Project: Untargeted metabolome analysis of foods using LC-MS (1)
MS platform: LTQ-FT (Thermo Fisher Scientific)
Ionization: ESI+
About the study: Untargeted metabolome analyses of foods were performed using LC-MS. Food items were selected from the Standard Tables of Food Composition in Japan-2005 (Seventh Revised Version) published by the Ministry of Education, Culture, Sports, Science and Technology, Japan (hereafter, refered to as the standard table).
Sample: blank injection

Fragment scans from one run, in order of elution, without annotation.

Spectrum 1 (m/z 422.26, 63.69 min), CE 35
dominant (30-100%): 405.12, 404.04, 265.13, 391.09, 275.33, 379.25, 386.07, 233.23, 242.94, 285.14

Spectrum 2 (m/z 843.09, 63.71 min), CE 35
dominant (30-100%): 780.74, 786.57, 734.80, 797.10, 755.31, 667.33, 747.27, 745.46, 648.07, 807.67

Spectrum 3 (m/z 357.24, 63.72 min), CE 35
dominant (30-100%): 341.20
intermediate (10-30%): 323.32
minor (0-10%): 265.18, 251.37, 313.20, 351.09, 301.15, 341.95, 187.26, 305.56

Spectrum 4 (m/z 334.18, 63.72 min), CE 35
dominant (30-100%): 149.08, 111.05, 288.98, 284.77, 316.34, 171.42, 114.94, 100.93, 204.14, 317.17

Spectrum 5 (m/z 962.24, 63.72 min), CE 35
dominant (30-100%): 887.94, 860.84, 940.80
intermediate (10-30%): 516.17

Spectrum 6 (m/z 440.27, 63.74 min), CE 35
dominant (30-100%): 421.87, 391.41, 283.25, 431.81, 296.24
intermediate (10-30%): 373.27, 399.45, 307.15, 322.19, 146.70

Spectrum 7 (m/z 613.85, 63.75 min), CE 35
dominant (30-100%): 558.10, 595.16, 516.04, 467.54, 347.88, 581.33, 596.43, 337.42, 387.24, 577.93

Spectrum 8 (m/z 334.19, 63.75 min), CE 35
dominant (30-100%): 285.24, 316.95, 167.01, 316.12, 171.11, 317.81, 114.95, 271.42, 281.09
intermediate (10-30%): 149.03

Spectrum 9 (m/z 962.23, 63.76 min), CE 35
dominant (30-100%): 929.11, 930.23, 898.55
intermediate (10-30%): 952.62, 844.00, 953.98, 907.63
minor (0-10%): 555.38

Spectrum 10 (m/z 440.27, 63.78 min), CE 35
dominant (30-100%): 422.11, 404.80, 294.19, 353.58, 403.33
intermediate (10-30%): 303.39, 270.05, 405.63, 386.81, 409.23

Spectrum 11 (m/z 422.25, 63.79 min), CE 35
dominant (30-100%): 404.36, 337.29, 351.33, 386.47, 220.92, 390.98
intermediate (10-30%): 183.23, 279.07, 387.23, 299.31

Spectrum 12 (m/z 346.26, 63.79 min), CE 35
dominant (30-100%): 328.57, 275.41, 329.27, 293.02, 311.13, 297.18
intermediate (10-30%): 309.96, 315.07, 226.88, 293.69

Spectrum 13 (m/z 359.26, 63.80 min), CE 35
dominant (30-100%): 341.24
minor (0-10%): 323.29, 310.17, 340.19, 251.00, 315.15, 117.03, 317.97, 265.26, 343.17

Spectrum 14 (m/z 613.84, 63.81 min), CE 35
dominant (30-100%): 595.29, 568.03, 475.68, 445.91, 596.34, 485.64
intermediate (10-30%): 456.90, 576.49, 577.49, 536.27

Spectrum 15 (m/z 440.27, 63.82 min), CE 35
dominant (30-100%): 394.37, 214.91, 378.01, 422.20, 213.39, 259.31, 386.36
intermediate (10-30%): 276.37, 175.28, 391.55

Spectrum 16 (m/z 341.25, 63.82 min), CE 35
dominant (30-100%): 323.32
minor (0-10%): 305.56, 299.62, 124.93, 181.21, 175.01, 135.20, 281.10

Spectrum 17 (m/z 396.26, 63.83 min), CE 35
dominant (30-100%): 378.23
intermediate (10-30%): 379.42, 355.09, 310.18, 322.12
minor (0-10%): 300.50, 361.33, 179.12, 312.20, 352.00

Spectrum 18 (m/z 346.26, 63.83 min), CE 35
dominant (30-100%): 328.17, 329.13, 301.15, 311.08, 232.59
intermediate (10-30%): 314.90, 302.20, 346.17, 310.35, 316.69

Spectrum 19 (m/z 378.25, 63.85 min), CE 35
dominant (30-100%): 361.05, 359.94, 342.47
intermediate (10-30%): 216.39, 343.19, 165.01, 113.18, 160.86, 144.85, 259.85

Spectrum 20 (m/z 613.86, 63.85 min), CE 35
dominant (30-100%): 553.08, 595.68
intermediate (10-30%): 304.23, 592.88, 313.17, 596.33, 566.37, 505.33
minor (0-10%): 525.98, 369.44

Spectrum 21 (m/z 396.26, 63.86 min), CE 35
dominant (30-100%): 378.32
intermediate (10-30%): 379.46
minor (0-10%): 137.06, 135.12, 355.28, 344.22, 360.46, 347.10, 386.87, 146.88

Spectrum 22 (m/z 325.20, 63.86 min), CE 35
dominant (30-100%): 269.26, 268.19, 307.17
minor (0-10%): 249.24

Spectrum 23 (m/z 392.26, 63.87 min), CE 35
dominant (30-100%): 148.92, 280.09, 166.99, 374.11, 375.24, 279.20, 357.03, 155.07
intermediate (10-30%): 315.11, 300.89

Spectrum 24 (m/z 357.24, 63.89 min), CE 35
dominant (30-100%): 339.21
intermediate (10-30%): 321.22
minor (0-10%): 315.92

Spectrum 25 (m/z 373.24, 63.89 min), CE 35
dominant (30-100%): 355.11
intermediate (10-30%): 337.47, 327.29, 225.80, 281.19
minor (0-10%): 215.18, 311.04, 306.24, 228.93, 323.86

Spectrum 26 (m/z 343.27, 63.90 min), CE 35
dominant (30-100%): 325.25
minor (0-10%): 307.31

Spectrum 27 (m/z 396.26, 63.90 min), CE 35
dominant (30-100%): 378.39, 379.37
intermediate (10-30%): 355.04, 193.22, 282.18
minor (0-10%): 177.04, 360.29, 382.61, 241.25, 347.28

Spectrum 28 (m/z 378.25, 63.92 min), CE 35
dominant (30-100%): 360.17, 361.06, 342.56
intermediate (10-30%): 216.97, 288.87, 325.27, 151.11, 185.11, 315.19, 156.99

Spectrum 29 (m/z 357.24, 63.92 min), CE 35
dominant (30-100%): 339.37
intermediate (10-30%): 321.30
minor (0-10%): 338.74, 245.10

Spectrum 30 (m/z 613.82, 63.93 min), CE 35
dominant (30-100%): 386.14, 593.05, 542.20, 492.27, 527.99, 524.06, 463.51
intermediate (10-30%): 595.08, 597.73, 555.54

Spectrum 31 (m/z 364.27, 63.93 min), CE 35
dominant (30-100%): 346.03, 346.97, 323.47, 302.19, 151.05, 240.97, 305.26
intermediate (10-30%): 212.89, 267.21, 257.36

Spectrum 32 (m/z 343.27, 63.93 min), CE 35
dominant (30-100%): 325.29
minor (0-10%): 324.69, 297.10, 307.21

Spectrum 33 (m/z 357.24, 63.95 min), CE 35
dominant (30-100%): 339.24
intermediate (10-30%): 321.41
minor (0-10%): 311.17, 297.08, 263.25

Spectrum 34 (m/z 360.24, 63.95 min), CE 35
dominant (30-100%): 342.33, 324.87, 343.23, 289.33, 311.24
intermediate (10-30%): 275.38, 271.42, 323.85, 309.19, 307.50

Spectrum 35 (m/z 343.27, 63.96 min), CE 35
dominant (30-100%): 325.27
intermediate (10-30%): 307.33, 308.38
minor (0-10%): 180.34, 301.11, 293.60, 315.08, 281.42, 173.25

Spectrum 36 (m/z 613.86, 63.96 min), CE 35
dominant (30-100%): 594.95, 478.47, 596.38, 384.97, 583.38, 551.69, 325.57, 544.27
intermediate (10-30%): 581.99, 525.69

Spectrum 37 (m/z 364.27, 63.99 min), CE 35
dominant (30-100%): 346.11, 347.23, 341.33
intermediate (10-30%): 315.17, 209.29, 323.12, 179.32, 328.28, 165.06, 198.98

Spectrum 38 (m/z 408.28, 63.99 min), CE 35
dominant (30-100%): 359.03, 390.52, 391.23, 371.97, 149.05, 362.24, 341.32, 217.15, 278.54
intermediate (10-30%): 301.11

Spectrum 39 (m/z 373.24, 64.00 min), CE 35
dominant (30-100%): 355.09
intermediate (10-30%): 355.90, 364.87, 172.98, 276.82, 327.15, 133.00, 160.94, 334.80
minor (0-10%): 310.93

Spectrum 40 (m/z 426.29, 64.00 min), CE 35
dominant (30-100%): 408.22, 325.86, 367.23, 391.06, 333.62, 377.46, 167.34, 254.40, 405.33
intermediate (10-30%): 357.28

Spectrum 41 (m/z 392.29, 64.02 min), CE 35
dominant (30-100%): 374.16, 260.72, 279.59, 206.99, 149.93, 255.21, 168.13, 247.19, 183.21, 147.03

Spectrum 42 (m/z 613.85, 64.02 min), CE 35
dominant (30-100%): 577.62, 584.17, 351.91, 554.16, 518.31, 458.15, 483.18, 572.61
intermediate (10-30%): 555.82

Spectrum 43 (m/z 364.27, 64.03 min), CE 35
dominant (30-100%): 347.48, 346.14, 177.23, 307.17
intermediate (10-30%): 327.23, 265.03, 150.87, 329.29, 355.70, 135.21

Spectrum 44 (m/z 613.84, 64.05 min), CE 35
dominant (30-100%): 533.63, 596.33, 291.13, 185.18, 281.10, 572.89, 585.23, 500.33, 552.16, 540.36

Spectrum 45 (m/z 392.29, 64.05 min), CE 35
dominant (30-100%): 280.09, 148.87, 374.20, 150.03, 375.23, 279.35, 356.96, 360.94, 252.86
intermediate (10-30%): 221.24

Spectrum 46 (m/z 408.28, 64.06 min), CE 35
dominant (30-100%): 390.41, 391.22, 317.26, 367.04
intermediate (10-30%): 246.85, 362.25, 341.51, 294.30, 345.30, 297.24

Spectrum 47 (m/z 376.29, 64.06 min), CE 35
dominant (30-100%): 341.17, 358.93, 358.03, 327.21, 221.02, 344.99
intermediate (10-30%): 261.12, 309.46, 299.15, 366.87

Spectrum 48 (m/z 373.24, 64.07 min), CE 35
dominant (30-100%): 355.18, 352.33, 327.50
intermediate (10-30%): 341.85, 197.35, 266.86, 281.16, 242.31
minor (0-10%): 186.97, 344.97

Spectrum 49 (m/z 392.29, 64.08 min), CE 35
dominant (30-100%): 148.99, 375.12, 377.99, 150.18, 278.90, 301.99
intermediate (10-30%): 167.07, 165.22, 296.75, 361.02

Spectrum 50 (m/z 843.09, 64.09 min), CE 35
dominant (30-100%): 758.59, 735.53, 825.27, 765.47
intermediate (10-30%): 775.89, 320.24

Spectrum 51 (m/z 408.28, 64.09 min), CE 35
dominant (30-100%): 390.50, 391.19, 281.14
intermediate (10-30%): 287.23, 161.10, 366.28, 341.18, 264.52, 355.38, 166.89

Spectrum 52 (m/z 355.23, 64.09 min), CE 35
dominant (30-100%): 337.40, 313.82
intermediate (10-30%): 336.78
minor (0-10%): 319.22, 156.89, 267.15, 327.17, 297.55, 331.47, 332.12

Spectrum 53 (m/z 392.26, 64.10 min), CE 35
dominant (30-100%): 149.05, 149.91, 374.17, 261.88, 327.10
intermediate (10-30%): 375.04, 278.97, 280.04, 166.97, 167.98

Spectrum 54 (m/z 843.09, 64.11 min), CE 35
dominant (30-100%): 657.84, 684.41, 745.47, 824.37, 798.87, 803.02, 757.74

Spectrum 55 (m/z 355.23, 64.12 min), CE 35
dominant (30-100%): 337.29, 313.79
minor (0-10%): 331.64, 201.24, 172.83, 338.21, 239.26, 285.21

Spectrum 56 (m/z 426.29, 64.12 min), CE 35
dominant (30-100%): 408.28
intermediate (10-30%): 230.99, 369.41, 403.58, 142.94, 365.15, 359.42, 281.01
minor (0-10%): 173.18, 389.46

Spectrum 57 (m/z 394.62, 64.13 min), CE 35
dominant (30-100%): 377.35
intermediate (10-30%): 376.31, 359.33
minor (0-10%): 353.32, 341.27, 345.10, 362.95, 363.71, 322.41, 138.93

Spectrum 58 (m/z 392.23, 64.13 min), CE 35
dominant (30-100%): 374.29, 149.92, 148.99, 279.93, 356.96, 278.86
intermediate (10-30%): 375.11, 331.98, 125.09, 361.03

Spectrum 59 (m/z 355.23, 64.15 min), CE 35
dominant (30-100%): 337.32
intermediate (10-30%): 336.70, 313.91, 319.38
minor (0-10%): 327.00, 311.22, 225.12, 210.94, 188.92, 317.03

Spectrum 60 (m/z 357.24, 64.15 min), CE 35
dominant (30-100%): 341.22
intermediate (10-30%): 323.22
minor (0-10%): 251.20, 265.30, 274.60, 317.09
